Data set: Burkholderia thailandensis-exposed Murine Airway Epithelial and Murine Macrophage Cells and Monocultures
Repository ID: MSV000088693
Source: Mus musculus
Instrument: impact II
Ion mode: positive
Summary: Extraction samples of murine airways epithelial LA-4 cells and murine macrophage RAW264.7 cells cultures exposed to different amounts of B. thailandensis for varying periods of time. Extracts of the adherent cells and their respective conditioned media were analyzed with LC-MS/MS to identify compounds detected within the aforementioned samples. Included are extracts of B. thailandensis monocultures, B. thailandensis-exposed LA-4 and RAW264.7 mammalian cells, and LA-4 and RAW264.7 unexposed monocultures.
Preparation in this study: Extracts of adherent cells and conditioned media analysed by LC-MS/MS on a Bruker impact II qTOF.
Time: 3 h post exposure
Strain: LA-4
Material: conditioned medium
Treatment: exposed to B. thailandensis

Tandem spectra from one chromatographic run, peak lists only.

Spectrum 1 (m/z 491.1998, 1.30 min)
- 114.0366, 0.145
- 144.0647, 0.050
- 160.0419, 1.000
- 162.0755, 0.192
- 176.0699, 0.191
- 217.0636, 0.118
- 220.0416, 0.070
- 271.1282, 0.077
- 289.1391, 0.136
- 307.1498, 0.100
- 335.1053, 0.049
- 411.6836, 0.051
- 482.1969, 0.081
- 491.2015, 0.237

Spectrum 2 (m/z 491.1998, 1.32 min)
- 114.0366, 0.116
- 144.0645, 0.085
- 148.0752, 0.063
- 160.0419, 1.000
- 162.0750, 0.187
- 176.0697, 0.200
- 217.0639, 0.157
- 271.1283, 0.079
- 289.1389, 0.173
- 307.1488, 0.083
- 335.1072, 0.057
- 411.6820, 0.052
- 482.1963, 0.081
- 491.2008, 0.221

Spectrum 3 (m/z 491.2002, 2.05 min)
- 91.0536, 0.038
- 114.0369, 0.158
- 144.0647, 0.092
- 160.0419, 1.000
- 162.0755, 0.198
- 176.0703, 0.215
- 217.0640, 0.130
- 271.1285, 0.088
- 289.1395, 0.143
- 411.6821, 0.043
- 482.1937, 0.067
- 491.2013, 0.211

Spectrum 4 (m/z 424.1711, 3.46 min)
- 91.0530, 0.045
- 114.0366, 0.154
- 160.0419, 1.000
- 163.1065, 0.136
- 176.0698, 0.133
- 352.1721, 0.107

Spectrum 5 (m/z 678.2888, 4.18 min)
- 147.0910, 1.000
- 359.0991, 0.192
- 678.2901, 0.712

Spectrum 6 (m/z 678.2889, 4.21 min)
- 147.0908, 1.000
- 359.0998, 0.196
- 456.7226, 0.035
- 678.2900, 0.716

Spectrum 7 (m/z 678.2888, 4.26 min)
- 147.0909, 1.000
- 341.0893, 0.021
- 359.1001, 0.250
- 456.7264, 0.055
- 678.2903, 0.764

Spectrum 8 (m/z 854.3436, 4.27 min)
- 147.0909, 0.711
- 160.0422, 0.115
- 174.0572, 0.066
- 309.1262, 0.185
- 353.1162, 0.754
- 359.1001, 0.693
- 636.2736, 0.041
- 678.2910, 1.000

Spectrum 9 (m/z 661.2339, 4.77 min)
- 128.0520, 0.101
- 160.0420, 0.162
- 174.0576, 0.420
- 177.1017, 0.073
- 263.1200, 0.079
- 309.1262, 1.000
- 311.1253, 0.047
- 353.1158, 0.309

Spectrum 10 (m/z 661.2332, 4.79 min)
- 128.0522, 0.117
- 136.0751, 0.048
- 160.0420, 0.152
- 174.0574, 0.452
- 177.1014, 0.081
- 263.1206, 0.068
- 309.1259, 1.000
- 311.1245, 0.042
- 353.1159, 0.314

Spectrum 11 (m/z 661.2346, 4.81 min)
- 128.0519, 0.113
- 136.0751, 0.045
- 160.0419, 0.149
- 174.0573, 0.403
- 177.1013, 0.079
- 263.1206, 0.078
- 309.1258, 1.000
- 311.1252, 0.045
- 353.1160, 0.271

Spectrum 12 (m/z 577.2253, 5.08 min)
- 114.0365, 0.095
- 126.0539, 0.026
- 144.0649, 0.047
- 160.0418, 1.000
- 161.0441, 0.094
- 176.0699, 0.236
- 217.0634, 0.156
- 335.1056, 0.114
- 338.1709, 0.071
- 497.7061, 0.071
- 577.2270, 0.304

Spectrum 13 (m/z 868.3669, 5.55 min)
- 118.0855, 0.066
- 160.0423, 0.051
- 175.1069, 0.217
- 232.1278, 0.067
- 355.0641, 0.291
- 418.1938, 0.051
- 504.1577, 0.162
- 519.2410, 0.060
- 868.3677, 1.000

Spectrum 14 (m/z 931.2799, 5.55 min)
- 160.0418, 0.205
- 162.0754, 0.038
- 261.0216, 0.036
- 337.1400, 0.028
- 355.0626, 1.000
- 577.2243, 0.164
- 658.2744, 0.051

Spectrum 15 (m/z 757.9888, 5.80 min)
- 70.0646, 0.076
- 171.1119, 0.040
- 311.1366, 0.258
- 389.1136, 1.000
- 645.3016, 0.042
- 731.3375, 0.437

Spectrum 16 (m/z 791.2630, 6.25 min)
- 114.0357, 0.043
- 160.0419, 1.000
- 176.0696, 0.079
- 217.0633, 0.221
- 335.1054, 0.239
- 367.1315, 0.310
- 425.1367, 0.623

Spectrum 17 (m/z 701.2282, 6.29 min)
- 90.0546, 0.078
- 160.0421, 0.674
- 176.0697, 0.041
- 217.0632, 0.227
- 220.0418, 0.092
- 335.1056, 0.325
- 367.1320, 1.000

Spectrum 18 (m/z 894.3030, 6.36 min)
- 90.0547, 0.046
- 160.0421, 0.660
- 176.0701, 0.041
- 217.0636, 0.116
- 309.1273, 0.076
- 335.1062, 0.208
- 353.1161, 0.074
- 367.1318, 1.000

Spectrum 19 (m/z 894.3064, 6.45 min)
- 90.0546, 0.061
- 160.0420, 0.650
- 176.0700, 0.039
- 217.0637, 0.123
- 309.1258, 0.071
- 335.1059, 0.234
- 353.1166, 0.106
- 367.1320, 1.000

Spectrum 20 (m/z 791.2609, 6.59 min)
- 114.0366, 0.036
- 160.0420, 1.000
- 176.0704, 0.093
- 200.0375, 0.030
- 217.0635, 0.203
- 220.0421, 0.076
- 266.1020, 0.077
- 335.1057, 0.252
- 367.1320, 0.226
- 425.1377, 0.797

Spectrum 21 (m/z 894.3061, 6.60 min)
- 90.0547, 0.049
- 160.0419, 0.662
- 174.0576, 0.038
- 217.0637, 0.120
- 309.1269, 0.057
- 335.1061, 0.195
- 353.1167, 0.091
- 367.1320, 1.000

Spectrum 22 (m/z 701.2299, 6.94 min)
- 90.0544, 0.077
- 116.0697, 0.046
- 160.0419, 0.732
- 176.0693, 0.061
- 217.0634, 0.223
- 220.0417, 0.091
- 335.1045, 0.205
- 367.1315, 1.000

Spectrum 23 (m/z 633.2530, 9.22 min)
- 162.0809, 0.035
- 187.0858, 0.025
- 190.0855, 0.068
- 229.0959, 0.029
- 255.1125, 0.132
- 271.1439, 0.055
- 283.1073, 0.035
- 285.1233, 0.048
- 299.1381, 0.900
- 327.1333, 0.083
- 427.1508, 0.036
- 633.2545, 1.000

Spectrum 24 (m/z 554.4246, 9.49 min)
- 89.0589, 0.089
- 132.1013, 0.046
- 330.2998, 0.172
- 418.3533, 0.108
- 554.4247, 1.000

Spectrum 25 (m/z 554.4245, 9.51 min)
- 89.0595, 0.072
- 132.1017, 0.035
- 286.2740, 0.138
- 374.3248, 0.138
- 418.3522, 0.055
- 554.4248, 1.000

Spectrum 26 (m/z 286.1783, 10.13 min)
- 132.0435, 0.043
- 144.0435, 0.037
- 159.0667, 0.200
- 162.0542, 0.066
- 172.0749, 0.080
- 175.0623, 0.079
- 184.0752, 0.133
- 188.0703, 0.021
- 198.0909, 0.087
- 202.0850, 0.026
- 212.1067, 0.049
- 286.1792, 1.000

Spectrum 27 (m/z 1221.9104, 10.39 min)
- 102.0540, 0.204
- 216.0968, 0.363
- 259.0908, 0.368
- 288.1542, 0.462
- 312.1189, 0.919
- 441.1615, 1.000

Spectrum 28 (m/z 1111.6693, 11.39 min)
- 104.1064, 0.854
- 184.0725, 1.000
- 185.0759, 0.051
- 258.1096, 0.034
- 507.2477, 0.031
- 526.3295, 0.059
- 544.3399, 0.915
- 550.3313, 0.048
- 566.3226, 0.032
- 568.3403, 0.828
- 1109.6539, 0.022
- 1111.6722, 0.948

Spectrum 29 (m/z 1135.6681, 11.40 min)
- 104.1064, 0.793
- 184.0725, 0.746
- 531.2485, 0.039
- 550.3314, 0.064
- 566.3218, 0.039
- 568.3399, 1.000
- 1133.6534, 0.084
- 1135.6721, 0.806

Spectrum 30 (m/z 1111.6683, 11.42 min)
- 104.1063, 0.845
- 184.0723, 1.000
- 507.2486, 0.042
- 526.3286, 0.047
- 544.3395, 0.783
- 550.3285, 0.042
- 566.3220, 0.042
- 568.3390, 0.679
- 1109.6517, 0.044
- 1111.6700, 0.995

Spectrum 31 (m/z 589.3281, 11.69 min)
- 104.1063, 1.000
- 146.9811, 0.189
- 369.2091, 0.042
- 533.2635, 0.291
- 589.3282, 0.341

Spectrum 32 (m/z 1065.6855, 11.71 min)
- 104.1061, 0.774
- 184.0722, 1.000
- 258.1089, 0.031
- 478.3291, 0.058
- 496.3387, 0.784
- 552.3447, 0.036
- 568.3383, 0.020
- 570.3548, 0.566
- 1063.6710, 0.035
- 1065.6862, 0.859

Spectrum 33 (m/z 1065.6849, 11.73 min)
- 104.1061, 0.793
- 184.0720, 0.998
- 258.1087, 0.034
- 478.3287, 0.062
- 496.3384, 0.922
- 552.3443, 0.043
- 568.3391, 0.025
- 570.3543, 0.639
- 1063.6698, 0.043
- 1065.6855, 1.000

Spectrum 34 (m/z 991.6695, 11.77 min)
- 104.1064, 0.533
- 184.0726, 0.801
- 258.1100, 0.027
- 478.3293, 0.084
- 496.3401, 1.000
- 991.6725, 0.679

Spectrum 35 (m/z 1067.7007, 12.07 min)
- 104.1062, 1.000
- 184.0723, 0.721
- 485.2630, 0.220
- 522.3545, 0.506
- 544.3377, 0.272
- 546.3545, 0.420
- 1065.6835, 0.331
- 1067.7004, 0.759

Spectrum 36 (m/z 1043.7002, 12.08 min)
- 104.1062, 0.454
- 184.0722, 0.596
- 185.0760, 0.030
- 504.3446, 0.081
- 522.3550, 1.000
- 1043.7040, 0.554

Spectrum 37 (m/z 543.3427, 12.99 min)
- 104.1063, 1.000
- 146.9805, 0.173
- 184.0725, 0.044
- 487.2798, 0.325
- 543.3429, 0.486

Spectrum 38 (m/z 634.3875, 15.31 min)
- 91.0544, 0.040
- 160.0410, 0.180
- 202.0315, 0.052
- 217.0633, 0.516
- 220.0424, 0.211
- 282.2782, 1.000
- 335.1046, 0.409
- 634.3860, 0.406

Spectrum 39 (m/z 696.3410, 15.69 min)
- 147.1160, 0.061
- 239.0456, 0.039
- 337.0226, 0.213
- 393.0857, 0.299
- 525.1806, 0.201
- 581.2421, 0.436
- 637.3035, 1.000
- 659.2860, 0.153

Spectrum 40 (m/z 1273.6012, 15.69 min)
- 525.1798, 0.023
- 581.2424, 0.408
- 637.3052, 1.000
- 1273.6028, 0.505

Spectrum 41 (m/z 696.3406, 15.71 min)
- 147.1159, 0.055
- 239.0456, 0.041
- 337.0232, 0.209
- 393.0863, 0.353
- 525.1807, 0.229
- 581.2423, 0.455
- 637.3050, 1.000
- 659.2885, 0.089

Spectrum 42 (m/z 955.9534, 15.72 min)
- 525.1801, 0.021
- 581.2425, 0.290
- 637.3048, 1.000

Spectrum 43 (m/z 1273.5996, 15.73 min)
- 581.2416, 0.163
- 637.3050, 1.000
- 638.3081, 0.393
- 639.3110, 0.073
- 1273.6021, 0.303

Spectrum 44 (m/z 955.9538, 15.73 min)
- 525.1807, 0.032
- 581.2421, 0.288
- 637.3041, 1.000

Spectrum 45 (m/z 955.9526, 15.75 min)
- 525.1804, 0.022
- 581.2430, 0.296
- 637.3051, 1.000

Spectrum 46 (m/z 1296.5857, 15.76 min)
- 637.3081, 0.055
- 659.2877, 1.000
- 660.2900, 0.346
- 977.4351, 0.198
- 1293.5959, 0.049
- 1296.5905, 0.608

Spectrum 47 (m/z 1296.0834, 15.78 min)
- 637.3052, 0.064
- 659.2872, 1.000
- 660.2908, 0.340
- 975.4597, 0.021
- 977.9366, 0.193
- 1293.6033, 0.050

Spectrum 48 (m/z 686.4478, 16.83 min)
- 89.0594, 0.031
- 184.0719, 0.311
- 683.9695, 0.103
- 686.4465, 1.000

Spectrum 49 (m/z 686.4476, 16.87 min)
- 89.0587, 0.039
- 184.0726, 0.405
- 683.9697, 0.103
- 686.4485, 1.000

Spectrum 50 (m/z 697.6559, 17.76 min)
- 86.0961, 0.024
- 184.0724, 0.621
- 360.3230, 1.000

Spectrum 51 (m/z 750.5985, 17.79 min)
- 184.0729, 0.161
- 301.1407, 0.150
- 413.2658, 1.000

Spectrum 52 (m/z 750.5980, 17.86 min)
- 184.0722, 0.330
- 301.1404, 0.137
- 413.2654, 1.000

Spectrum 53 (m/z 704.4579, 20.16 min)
- 184.0723, 1.000
- 704.4562, 0.443
